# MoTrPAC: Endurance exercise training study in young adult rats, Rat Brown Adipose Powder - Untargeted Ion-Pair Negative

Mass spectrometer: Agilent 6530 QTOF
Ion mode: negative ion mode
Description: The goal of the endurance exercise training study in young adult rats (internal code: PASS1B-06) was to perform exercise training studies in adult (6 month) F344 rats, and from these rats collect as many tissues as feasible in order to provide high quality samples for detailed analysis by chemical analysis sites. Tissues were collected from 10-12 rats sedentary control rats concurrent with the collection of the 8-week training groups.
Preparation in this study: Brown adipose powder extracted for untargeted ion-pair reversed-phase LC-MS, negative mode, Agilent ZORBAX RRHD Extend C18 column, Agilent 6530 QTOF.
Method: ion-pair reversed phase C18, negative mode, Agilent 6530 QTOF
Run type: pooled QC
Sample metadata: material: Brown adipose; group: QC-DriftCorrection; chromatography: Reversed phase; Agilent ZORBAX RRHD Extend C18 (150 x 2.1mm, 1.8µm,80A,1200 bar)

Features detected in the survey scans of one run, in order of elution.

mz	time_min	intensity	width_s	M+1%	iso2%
161.914	8.22	3.9e3	15	-	-
381.009	8.24	3.0e3	25	-	-
306.049	8.25	2.5e3	6	-	-
225.926	8.30	4.4e3	23	-	-
143.991	8.32	3.8e3	24	-	-
141.017	8.32	2.9e3	24	-	-
356.104	8.35	2.7e3	7	-	-
134.047	8.35	2.6e3	6	-	-
383.984	8.35	2.2e3	22	-	-
434.072	8.37	4.3e3	6	23	-
222.952	8.37	2.8e3	24	-	-
358.198	8.37	2.5e3	11	-	-
116.929	8.37	2.5e3	25	-	-
354.133	8.40	2.7e3	6	-	-
420.043	8.45	3.7e3	6	-	-
321.050	8.49	2.4e3	5	-	-
682.128	8.50	8.5e3	5	-	-
680.112	8.50	5.1e3	4	-	-
1027.174	8.50	4.4e3	6	48	-
1029.187	8.50	3.4e3	4	-	-
360.072	8.50	2.6e3	8	-	-
1170.125	8.50	2.2e3	11	-	-
707.135	8.52	5.5e3	6	-	-
461.996	8.52	5.0e3	10	-	-
709.125	8.52	4.5e3	6	-	-
526.026	8.52	3.6e3	12	-	-
211.001	8.52	3.4e3	13	-	-
670.092	8.52	3.2e3	10	-	-
464.974	8.52	2.9e3	13	-	-
361.074	8.54	9.0e3	8	-	-
510.061	8.54	6.6e3	11	21	-
1059.156	8.54	4.9e3	6	69	-
1073.156	8.54	4.7e3	7	70	-
1070.148	8.54	4.4e3	6	71	-
61.617	8.54	3.1e3	4	-	-
899.622	8.54	2.8e3	7	86	-
1054.196	8.54	2.4e3	6	-	-
63.293	8.54	2.3e3	5	-	-
1077.180	8.54	2.3e3	8	-	-
59.907	8.54	2.2e3	4	-	-
62.333	8.54	2.1e3	5	-	-
91.886	8.54	2.1e3	4	-	-
504.045	8.55	8.4e3	10	23	-
78.960	8.55	7.6e3	8	-	-
1062.664	8.55	7.6e3	7	24	-
793.044	8.55	7.5e3	7	-	-
791.087	8.55	6.9e3	9	33	-
300.106	8.55	6.0e3	7	-	-
59.958	8.55	4.7e3	4	-	-
1096.100	8.55	4.7e3	9	50	56
1056.191	8.55	4.4e3	8	45	-
459.195	8.55	3.7e3	5	-	-
888.633	8.55	3.7e3	7	73	-
731.077	8.55	3.5e3	9	46	27
61.696	8.55	3.4e3	6	-	-
885.624	8.55	3.2e3	7	69	-
96.970	8.55	3.1e3	11	-	-
63.453	8.55	3.1e3	6	-	-
61.062	8.55	3.1e3	4	-	-
896.616	8.55	3.0e3	8	-	-
1160.138	8.55	2.9e3	8	51	-
59.880	8.55	2.9e3	4	-	-
60.116	8.55	2.6e3	4	-	-
1081.639	8.55	2.5e3	8	69	-
60.038	8.55	2.4e3	4	-	-
61.775	8.55	2.3e3	6	-	-
59.801	8.55	2.3e3	4	-	-
666.108	8.55	2.2e3	5	-	-
61.115	8.55	2.2e3	4	-	-
749.037	8.55	2.2e3	8	-	-
61.167	8.55	2.1e3	4	-	-
80.563	8.55	2.0e3	4	-	-
368.038	8.57	6.3e3	10	25	-
443.986	8.57	4.8e3	7	-	-
737.082	8.57	4.3e3	10	41	-
507.019	8.57	4.2e3	10	-	-
801.080	8.57	3.9e3	12	41	-
1140.106	8.57	3.7e3	7	58	-
672.127	8.57	2.8e3	6	-	-
463.993	8.57	2.2e3	9	-	-
794.059	8.58	8.7e3	11	32	11
325.108	8.58	4.5e3	6	-	-
813.073	8.58	4.3e3	11	36	-
1169.122	8.58	4.2e3	11	-	-
1163.103	8.58	4.1e3	10	51	20
1100.115	8.58	4.0e3	10	-	-
815.027	8.58	3.3e3	11	-	-
1162.091	8.58	2.4e3	8	-	-
606.085	8.58	2.2e3	9	-	-
513.037	8.60	5.7e3	12	19	-
450.041	8.60	4.8e3	11	-	-
130.944	8.60	4.4e3	33	-	-
509.994	8.60	4.2e3	16	-	-
722.193	8.60	3.2e3	6	-	-
532.044	8.60	2.9e3	13	-	-
530.959	8.60	2.3e3	10	-	-
516.012	8.62	9.3e3	19	-	-
438.127	8.62	6.2e3	6	-	-
885.057	8.62	4.4e3	8	34	-
816.043	8.62	3.8e3	10	-	-
